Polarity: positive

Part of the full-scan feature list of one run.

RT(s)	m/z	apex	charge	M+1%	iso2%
7	141.964	1.4e2	-	-	-
25	128.957	4.2e1	-	-	-
33	158.965	6.3e1	-	-	-
42	111.013	2.5e2	-	-	-
42	200.978	1.7e2	-	-	-
42	128.023	1.2e2	-	-	-
42	224.998	1.1e2	-	-	-
42	151.038	1.1e2	-	-	-
42	641.889	1.0e2	-	-	-
42	671.848	9.7e1	-	-	-
42	669.844	8.0e1	1	70	-
42	639.896	7.7e1	-	-	-
42	268.954	7.6e1	-	-	-
42	444.847	6.2e1	-	-	-
42	415.885	6.1e1	-	-	-
42	100.027	5.0e1	-	-	-
42	410.935	4.9e1	-	-	-
42	269.953	4.4e1	-	-	-
42	256.952	4.3e1	-	-	-
42	215.918	3.9e1	-	-	-
43	110.004	7.2e2	-	-	-
43	223.993	3.2e2	-	-	-
43	112.009	2.4e2	1	5	-
43	182.967	2.3e2	-	-	-
43	213.922	1.6e2	-	-	-
43	225.994	1.3e2	-	-	-
43	640.888	9.6e1	-	-	-
43	114.992	9.1e1	-	-	-
43	184.966	7.8e1	1	13	-
43	384.938	7.2e1	-	-	-
43	214.920	5.6e1	-	-	-
43	140.965	2.6e2	-	-	-
43	382.932	7.4e1	-	-	-
43	112.971	6.8e1	-	-	-
43	183.970	6.4e1	-	-	-
43	201.980	4.8e1	-	-	-
44	231.929	6.3e1	-	-	-
46	442.805	2.6e2	-	-	-
46	694.694	1.3e2	-	-	-
46	610.728	1.1e2	-	-	-
